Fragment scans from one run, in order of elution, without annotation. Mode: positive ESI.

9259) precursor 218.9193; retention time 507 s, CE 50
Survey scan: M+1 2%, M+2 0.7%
82.9448 Th, 100
90.9766 Th, 18

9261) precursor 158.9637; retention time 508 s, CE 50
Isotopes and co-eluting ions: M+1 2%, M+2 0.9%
90.9765 Th, 100

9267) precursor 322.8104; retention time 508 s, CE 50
80.9477 Th, 100
119.5078 Th, 5
124.8675 Th, 4
65.1904 Th, 4
50.3088 Th, 4

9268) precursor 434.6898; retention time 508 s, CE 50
80.9477 Th, 100
82.9451 Th, 56
95.0981 Th, 23
98.3589 Th, 21
62.8419 Th, 20
147.7366 Th, 20
106.8059 Th, 19
84.6702 Th, 18

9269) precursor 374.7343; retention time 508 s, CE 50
80.9479 Th, 100
82.9449 Th, 41
54.0628 Th, 31
55.6824 Th, 27

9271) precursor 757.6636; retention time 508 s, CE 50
305.9568 Th, 100
644.8272 Th, 94
742.5077 Th, 92
420.2625 Th, 84
95.9511 Th, 82
665.1425 Th, 79
568.6825 Th, 79
565.2407 Th, 76

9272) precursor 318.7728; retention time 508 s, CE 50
82.9450 Th, 100
80.9478 Th, 75
179.7256 Th, 45
51.6013 Th, 43
63.3113 Th, 43

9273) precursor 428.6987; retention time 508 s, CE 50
80.9482 Th, 100
117.3064 Th, 30
90.8881 Th, 29
192.5781 Th, 28
52.2908 Th, 26

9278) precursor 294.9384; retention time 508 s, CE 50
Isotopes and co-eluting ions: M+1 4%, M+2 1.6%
90.9765 Th, 100
158.9641 Th, 18

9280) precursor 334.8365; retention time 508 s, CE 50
80.9477 Th, 100
82.9446 Th, 42
90.9768 Th, 18
112.1024 Th, 6
91.0539 Th, 6

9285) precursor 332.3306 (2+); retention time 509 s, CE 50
91.0540 Th, 100
80.9477 Th, 80
332.3307 Th, 61
240.2686 Th, 21
90.9767 Th, 9
92.0576 Th, 6
108.6651 Th, 4
197.3055 Th, 4
159.5449 Th, 4
466.5074 Th, 4
501.7137 Th, 4
127.2166 Th, 4

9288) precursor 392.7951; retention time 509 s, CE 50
80.9477 Th, 100
82.9447 Th, 37
90.9765 Th, 7
372.6946 Th, 5
98.9667 Th, 5
81.0068 Th, 5

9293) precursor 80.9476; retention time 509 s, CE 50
80.9477 Th, 100
61.6660 Th, 1
66.6336 Th, 1
67.5694 Th, 1

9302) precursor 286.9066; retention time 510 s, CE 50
82.9449 Th, 100
90.9768 Th, 25
68.2144 Th, 10
58.5670 Th, 9
107.0489 Th, 9

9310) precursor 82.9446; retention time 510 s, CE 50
82.9448 Th, 100
42.0338 Th, 47
67.8901 Th, 2
55.0235 Th, 2

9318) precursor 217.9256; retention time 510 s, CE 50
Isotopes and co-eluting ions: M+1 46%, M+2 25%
80.9478 Th, 100
90.9764 Th, 20
91.9800 Th, 13
82.9449 Th, 12
56.9456 Th, 9

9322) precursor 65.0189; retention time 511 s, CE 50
42.7762 Th, 100
42.7834 Th, 84

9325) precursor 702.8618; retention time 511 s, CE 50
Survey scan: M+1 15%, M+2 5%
90.9765 Th, 100
226.9512 Th, 94
158.9639 Th, 44
226.9797 Th, 5

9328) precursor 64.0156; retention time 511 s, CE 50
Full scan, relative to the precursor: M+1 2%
64.0157 Th, 100
55.2624 Th, 7

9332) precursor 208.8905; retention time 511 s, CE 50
80.9477 Th, 100
82.9448 Th, 97
67.0580 Th, 15

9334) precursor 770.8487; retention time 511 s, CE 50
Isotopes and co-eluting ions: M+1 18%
90.9765 Th, 100
226.9512 Th, 99
158.9639 Th, 47
362.9253 Th, 6
433.4503 Th, 3

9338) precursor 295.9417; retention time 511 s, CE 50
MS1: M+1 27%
90.9767 Th, 100
239.0985 Th, 40
113.0298 Th, 40
80.9555 Th, 36

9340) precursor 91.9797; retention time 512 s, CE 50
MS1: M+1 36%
51.7460 Th, 100
47.6930 Th, 89
62.6592 Th, 86

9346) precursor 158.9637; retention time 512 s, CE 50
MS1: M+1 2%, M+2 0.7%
90.9765 Th, 100

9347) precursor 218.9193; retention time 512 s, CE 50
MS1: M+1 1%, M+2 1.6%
82.9448 Th, 100
90.9764 Th, 18

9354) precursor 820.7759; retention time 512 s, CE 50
90.9765 Th, 100
216.9220 Th, 67
226.9516 Th, 56
158.9641 Th, 44
218.9215 Th, 43
298.9829 Th, 28
156.8069 Th, 24
96.0972 Th, 22

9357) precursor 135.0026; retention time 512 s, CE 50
85.2489 Th, 100
42.9661 Th, 96
106.7792 Th, 94
46.4045 Th, 87

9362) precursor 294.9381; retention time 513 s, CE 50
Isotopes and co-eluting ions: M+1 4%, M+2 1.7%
90.9765 Th, 100
158.9638 Th, 24

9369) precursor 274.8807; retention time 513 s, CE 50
80.9480 Th, 100
197.1156 Th, 23
189.2346 Th, 21
146.1213 Th, 19

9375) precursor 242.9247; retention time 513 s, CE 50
228.4379 Th, 100
63.1603 Th, 94
57.0360 Th, 90
220.2663 Th, 90
51.0121 Th, 86
201.5127 Th, 84

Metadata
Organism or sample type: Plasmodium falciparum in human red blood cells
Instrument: Thermo Orbitrap Exploris 240
This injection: time: 12 h; strain: PfD7-GFP; material: red blood cells; health: infected; treatment: vehicle (DMSO); chromatography: HILIC; Atlantis Premier BEH Z-HILIC (100 x 2.1mm, 1.7um)
Project: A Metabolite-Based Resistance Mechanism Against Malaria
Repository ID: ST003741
